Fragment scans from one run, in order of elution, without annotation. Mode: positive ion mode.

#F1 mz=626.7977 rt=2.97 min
241.0835 | 37
369.1370 | 31
385.2566 | 101
386.2603 | 35
477.9981 | 44
478.9929 | 40
513.3152 | 29
541.0038 | 78
542.0081 | 100
560.0186 | 42
622.0330 | 46
623.0316 | 642
624.0338 | 999
625.0342 | 158

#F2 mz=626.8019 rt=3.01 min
351.9599 | 24
353.9396 | 32
393.9663 | 35
415.9720 | 25
455.9836 | 25
477.9813 | 24
478.9945 | 33
541.0059 | 90
542.0076 | 64
559.0171 | 39
622.0337 | 48
623.0315 | 591
624.0325 | 999
625.0380 | 120

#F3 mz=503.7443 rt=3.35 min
70.0661 | 168
130.0503 | 217
147.0788 | 295
157.0979 | 999
158.1010 | 124
185.0924 | 339
199.1088 | 123
227.1028 | 133
411.7025 | 243
412.2048 | 121
460.2331 | 379
460.7289 | 300
461.2397 | 144
483.2191 | 172

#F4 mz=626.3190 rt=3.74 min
129.1027 | 49
136.0757 | 263
215.1382 | 75
239.1512 | 32
240.1362 | 51
275.1487 | 31
384.1892 | 67
504.2578 | 46
540.0031 | 33
541.0087 | 101
542.0120 | 32
622.0271 | 62
623.0320 | 999
624.0352 | 279

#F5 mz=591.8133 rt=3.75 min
70.0662 | 168
129.1020 | 522
136.0759 | 520
183.1483 | 262
187.1082 | 801
200.1405 | 183
211.1441 | 348
233.1289 | 999
234.1315 | 136
261.1239 | 798
262.1261 | 150
424.1865 | 364
425.1892 | 146
495.2235 | 218

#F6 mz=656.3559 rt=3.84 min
136.0759 | 999
137.0801 | 137
169.1346 | 234
181.0982 | 480
197.1310 | 162
258.1103 | 121
264.1323 | 105
275.1009 | 149
292.1292 | 650
293.1309 | 106
421.1751 | 206
525.3135 | 109
582.3354 | 466
583.3386 | 155

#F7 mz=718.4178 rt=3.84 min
169.1329 | 339
185.1648 | 135
197.1293 | 176
213.1618 | 149
244.1301 | 999
245.1314 | 126
310.2109 | 126
354.2151 | 100
425.2508 | 117
504.2419 | 146
514.2783 | 193
524.3177 | 184
612.3403 | 122
612.8469 | 140

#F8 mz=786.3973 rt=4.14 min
129.1035 | 205
132.0764 | 294
187.1077 | 181
226.0841 | 195
233.1281 | 259
243.1084 | 999
244.1180 | 176
261.1238 | 299
390.1793 | 744
391.1807 | 169
424.1898 | 215
495.2273 | 126
503.2603 | 180
623.3163 | 151

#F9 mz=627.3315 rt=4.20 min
136.0743 | 125
155.0814 | 52
185.1633 | 105
221.1311 | 74
269.1419 | 88
270.1204 | 45
297.1477 | 52
326.1660 | 75
480.0141 | 43
521.2585 | 56
542.0102 | 86
624.0344 | 999
625.0351 | 181

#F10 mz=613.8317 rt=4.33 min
136.0766 | 306
155.0843 | 110
156.0768 | 352
173.1281 | 934
183.1494 | 107
201.1231 | 999
217.1333 | 136
300.1927 | 424
337.2240 | 382
365.2171 | 196
366.2150 | 230
423.2306 | 121
520.2870 | 692
521.2958 | 241

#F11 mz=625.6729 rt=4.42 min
331.9533 | 26
393.9702 | 38
413.9788 | 27
415.9702 | 28
455.9884 | 35
475.9942 | 42
477.9907 | 70
540.0062 | 154
541.0090 | 56
558.0180 | 58
559.0205 | 22
622.0297 | 999
623.0322 | 697
624.0339 | 130

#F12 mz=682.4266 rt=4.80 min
86.0967 | 563
183.1502 | 444
185.1652 | 999
211.1444 | 251
213.1610 | 332
231.1696 | 842
404.7293 | 406
461.2701 | 316
462.2763 | 226
510.8040 | 804
511.3035 | 384
511.8048 | 221
567.3444 | 288
567.8463 | 373

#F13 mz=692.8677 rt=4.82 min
120.0804 | 864
217.1335 | 176
227.1023 | 286
245.1301 | 148
267.1487 | 999
268.1516 | 132
295.1451 | 833
296.1495 | 245
326.1713 | 155
351.2033 | 208
394.2131 | 306
460.7481 | 120
676.3648 | 371
677.3678 | 130

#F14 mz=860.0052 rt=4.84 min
169.1341 | 484
197.1291 | 375
230.1144 | 602
231.1713 | 333
258.1085 | 680
437.2064 | 352
441.3082 | 366
615.8709 | 289
616.3738 | 266
730.9519 | 505
731.4559 | 451
850.4974 | 427
851.0007 | 308
860.0038 | 999

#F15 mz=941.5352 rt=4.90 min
136.0760 | 531
169.1332 | 166
181.0976 | 345
197.1294 | 172
231.1704 | 177
292.1299 | 999
421.1722 | 718
422.1752 | 169
441.3068 | 313
730.3774 | 209
730.9523 | 218
731.4562 | 163
826.4575 | 196
941.5352 | 944

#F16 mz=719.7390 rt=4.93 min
86.0973 | 729
196.1339 | 297
230.1382 | 481
231.1709 | 999
327.1717 | 492
355.1641 | 444
357.1819 | 822
367.1664 | 406
375.1940 | 426
385.1779 | 533
483.2212 | 369
612.2638 | 449
642.2777 | 506
711.3936 | 320

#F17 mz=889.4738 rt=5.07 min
86.0979 | 88
173.1286 | 534
174.1317 | 71
187.1442 | 295
201.1246 | 345
215.1413 | 69
217.1189 | 223
229.1554 | 77
284.1608 | 194
302.1711 | 188
314.1710 | 999
315.1743 | 157
397.2402 | 65
524.3037 | 61

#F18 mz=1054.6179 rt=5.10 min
136.0752 | 316
199.1813 | 187
227.1755 | 447
258.1103 | 206
292.1291 | 441
390.2402 | 209
421.1726 | 364
441.3086 | 411
518.2980 | 247
534.2576 | 173
647.3400 | 831
648.3431 | 228
956.5462 | 169
1054.6198 | 999

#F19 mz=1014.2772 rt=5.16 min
120.0789 | 110
136.0791 | 67
183.1483 | 63
187.1446 | 106
226.1190 | 71
231.1725 | 95
244.1279 | 183
292.1307 | 72
341.1823 | 999
342.1813 | 116
395.2263 | 61
405.2116 | 67
488.2494 | 91
730.9457 | 61

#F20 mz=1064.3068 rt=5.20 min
120.0815 | 40
147.0777 | 42
173.1287 | 91
201.1241 | 74
244.1294 | 193
245.1306 | 60
284.1613 | 45
302.1699 | 41
341.1826 | 999
342.1868 | 195
395.2280 | 39
488.2513 | 58
526.2668 | 43
527.2786 | 37

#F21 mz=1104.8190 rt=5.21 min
244.1303 | 186
245.1261 | 50
252.1431 | 55
278.1542 | 59
281.1527 | 58
299.1676 | 60
327.1568 | 46
341.1413 | 76
341.1833 | 999
342.1852 | 149
410.1940 | 43
526.2760 | 61
673.3405 | 81
1033.6157 | 46

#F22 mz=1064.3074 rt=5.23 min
120.0815 | 60
173.1281 | 113
201.1238 | 71
244.1292 | 298
245.1283 | 56
284.1644 | 38
302.1696 | 61
341.1822 | 999
342.1841 | 197
395.2298 | 54
488.2528 | 68
526.2714 | 60
527.2760 | 35
673.3345 | 42

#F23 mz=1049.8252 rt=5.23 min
296.1971 | 166
340.1632 | 422
467.2748 | 152
583.3260 | 176
638.3535 | 345
714.8792 | 999
715.3821 | 934
715.8847 | 369
834.4721 | 167
846.4424 | 162
868.4725 | 192
933.5352 | 170
1032.6237 | 203
1033.6074 | 176

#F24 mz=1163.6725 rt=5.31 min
219.1134 | 440
332.1971 | 999
333.1985 | 166
421.1707 | 192
441.3066 | 373
445.2815 | 496
446.2849 | 131
608.3440 | 258
736.4008 | 227
865.4457 | 497
866.4500 | 240
1151.6914 | 252
1152.6930 | 162
1163.6727 | 766

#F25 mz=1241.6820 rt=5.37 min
441.3081 | 999
649.3185 | 604
730.9507 | 643
731.4533 | 514
734.3755 | 596
807.9097 | 615
808.4103 | 535
864.4511 | 634
864.9509 | 508
920.9922 | 510
921.4938 | 554
1131.0698 | 704
1131.5708 | 628
1151.6938 | 793

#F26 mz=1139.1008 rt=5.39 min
120.0807 | 191
173.1281 | 377
201.1240 | 318
302.1714 | 237
323.1706 | 534
392.1936 | 563
395.2305 | 154
410.2030 | 340
491.2599 | 434
509.2712 | 179
526.2710 | 144
543.3185 | 149
640.3663 | 999
641.3712 | 390

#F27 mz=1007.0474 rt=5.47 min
201.1248 | 366
227.1029 | 820
300.1938 | 743
326.1707 | 478
340.1630 | 508
342.1830 | 304
453.2489 | 340
455.2643 | 371
463.2595 | 283
475.2234 | 805
476.2257 | 261
583.3253 | 999
584.3264 | 433
638.3541 | 413

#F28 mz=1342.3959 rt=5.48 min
227.1039 | 292
300.1913 | 126
326.1723 | 322
340.1618 | 98
475.2230 | 999
476.2252 | 241
583.3260 | 587
584.3253 | 217
603.2818 | 97
638.3486 | 239
1032.6111 | 208
1033.6075 | 125
1057.5417 | 359
1058.5450 | 208

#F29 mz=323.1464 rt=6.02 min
127.0716 | 68
139.0742 | 43
209.1514 | 999
210.1513 | 129
321.2774 | 112
323.1483 | 104

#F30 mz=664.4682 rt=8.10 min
309.2815 | 87
622.0298 | 441
623.0259 | 44
664.4698 | 999

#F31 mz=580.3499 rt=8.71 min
309.2786 | 465
310.2812 | 121
580.3512 | 999

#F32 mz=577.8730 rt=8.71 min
177.1124 | 82
309.2794 | 999
310.2792 | 195

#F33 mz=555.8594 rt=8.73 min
309.2790 | 999
310.2818 | 269

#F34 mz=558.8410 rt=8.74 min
309.2778 | 513
310.2857 | 140
558.8359 | 999

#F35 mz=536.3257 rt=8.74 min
309.2789 | 440
310.2854 | 146
365.1106 | 54
534.2827 | 51
536.3260 | 999

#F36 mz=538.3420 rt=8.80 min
133.0887 | 57
144.0772 | 84
309.2791 | 507
310.2756 | 93
365.1011 | 72
538.3384 | 999

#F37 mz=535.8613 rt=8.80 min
109.1023 | 77
133.0873 | 149
309.2803 | 999
310.2826 | 197
365.1038 | 147

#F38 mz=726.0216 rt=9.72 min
117.0945 | 999
365.0882 | 747

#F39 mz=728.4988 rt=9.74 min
365.1020 | 82
563.3779 | 77
679.4736 | 50
728.4969 | 999

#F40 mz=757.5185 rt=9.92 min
117.0928 | 37
184.0741 | 763
185.0716 | 32
365.1080 | 46
389.2521 | 38
447.2874 | 39
505.3342 | 37
563.3881 | 51
621.4158 | 44
755.4438 | 43
757.5202 | 999

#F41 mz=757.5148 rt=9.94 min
117.0910 | 52
184.0730 | 947
185.0787 | 59
203.0549 | 62
365.1033 | 63
447.2839 | 44
505.3359 | 58
563.3815 | 67
755.0908 | 34
757.5167 | 999

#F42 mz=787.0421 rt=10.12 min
175.1302 | 31
184.0723 | 622
365.1098 | 36
389.2603 | 42
447.2898 | 37
503.3212 | 37
505.3307 | 35
563.3852 | 29
621.4298 | 40
785.5304 | 127
787.0419 | 999

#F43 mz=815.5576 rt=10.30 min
117.0906 | 35
184.0727 | 277
185.0796 | 31
284.8138 | 26
313.2055 | 26
389.2519 | 54
476.2968 | 30
505.3372 | 58
563.3788 | 35
679.4654 | 45
815.5587 | 999

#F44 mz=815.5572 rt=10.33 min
117.0910 | 42
175.1327 | 31
184.0740 | 259
185.0769 | 31
186.1256 | 36
203.0519 | 27
244.1649 | 35
365.1089 | 40
447.2937 | 46
505.3396 | 50
563.3810 | 56
679.4592 | 32
737.5153 | 38
815.5586 | 999

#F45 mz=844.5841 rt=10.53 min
157.1169 | 37
175.1338 | 34
206.1383 | 27
365.1097 | 33
389.2545 | 42
447.2981 | 32
505.3268 | 31
506.3304 | 29
621.4255 | 34
737.5098 | 53
795.5367 | 33
844.5798 | 999

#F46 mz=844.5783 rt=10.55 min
117.0911 | 24
157.1035 | 28
184.0715 | 26
186.1260 | 52
337.1062 | 28
365.1049 | 43
389.2497 | 33
447.2874 | 43
505.3358 | 35
563.3798 | 37
622.4142 | 25
737.5168 | 34
844.5830 | 999

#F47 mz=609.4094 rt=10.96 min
236.2389 | 104
284.8208 | 49
322.2107 | 58
447.2896 | 76
496.3228 | 65
505.3334 | 61
563.3721 | 65
564.3812 | 50
609.4130 | 999

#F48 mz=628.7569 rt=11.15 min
389.2460 | 37
409.2587 | 60
447.2926 | 44
628.7598 | 999

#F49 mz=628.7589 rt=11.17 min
203.0487 | 28
365.1093 | 48
389.2487 | 35
447.2956 | 61
467.2994 | 40
496.8358 | 30
563.3807 | 56
628.7599 | 999

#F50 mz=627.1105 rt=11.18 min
190.9004 | 75
380.2466 | 79
389.2554 | 120
409.2657 | 106
447.2953 | 146
467.3239 | 83
479.9968 | 81
505.3442 | 81
542.0131 | 156
563.3779 | 79
623.0375 | 83
624.0345 | 999
625.0096 | 81
625.3051 | 90

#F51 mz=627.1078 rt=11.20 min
186.1225 | 90
380.2482 | 99
438.2841 | 158
447.2856 | 121
496.3206 | 75
505.3326 | 78
525.3535 | 74
542.0024 | 130
563.3739 | 110
621.4186 | 101
623.0309 | 96
624.0334 | 999
625.0329 | 147
625.3976 | 91

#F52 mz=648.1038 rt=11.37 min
365.1123 | 100
371.2356 | 57
380.2442 | 60
389.2483 | 54
438.2818 | 52
447.2997 | 60
505.3381 | 58
648.1050 | 999

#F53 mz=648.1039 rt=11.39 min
365.1014 | 48
380.2427 | 54
381.2433 | 36
389.2541 | 40
468.3113 | 56
563.3748 | 50
621.4215 | 34
648.1039 | 999

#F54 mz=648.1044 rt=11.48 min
117.0896 | 37
132.9861 | 31
313.1968 | 30
365.1058 | 32
380.2449 | 32
389.2540 | 28
438.2833 | 24
447.2887 | 29
467.3109 | 25
496.8297 | 30
505.3349 | 48
563.3526 | 25
632.0912 | 25
648.1045 | 999

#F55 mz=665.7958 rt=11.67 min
175.1311 | 431
351.2247 | 465
365.1022 | 528
409.2670 | 579
423.2677 | 449
439.2882 | 454
447.2957 | 818
475.2822 | 999
481.3125 | 528
496.3323 | 755
501.3159 | 437
651.4237 | 471
651.7739 | 778
652.1050 | 477

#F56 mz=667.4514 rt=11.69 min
365.1055 | 44
380.2485 | 42
423.2664 | 30
438.2938 | 52
438.7922 | 29
447.2907 | 47
481.3005 | 35
525.3613 | 27
525.8529 | 30
649.4195 | 35
650.4188 | 28
651.4261 | 30
651.7654 | 72
667.4500 | 999

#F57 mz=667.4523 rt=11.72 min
380.7523 | 27
389.2503 | 53
409.2690 | 66
417.2466 | 22
438.2826 | 34
447.2935 | 38
452.3006 | 24
539.3452 | 31
612.9178 | 25
621.4129 | 23
667.4488 | 999

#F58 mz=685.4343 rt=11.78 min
683.4374 | 28
685.4364 | 999

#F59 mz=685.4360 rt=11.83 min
609.4043 | 6
685.4366 | 999

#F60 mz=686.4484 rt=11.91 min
394.2429 | 55
417.2451 | 43
438.2885 | 32
452.2842 | 40
481.3145 | 48
649.4197 | 37
670.7779 | 43
671.4449 | 35
683.3857 | 32
683.4359 | 45
683.9401 | 37
686.4485 | 999

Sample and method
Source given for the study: food metagenome
MS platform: maXis
Material: food
Method: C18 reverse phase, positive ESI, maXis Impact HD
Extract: ethanol-water
Dataset: GFOP - Food - Plate1-26;28
Keywords: Food, Global FoodOmics, GFOP, Beverage
MassIVE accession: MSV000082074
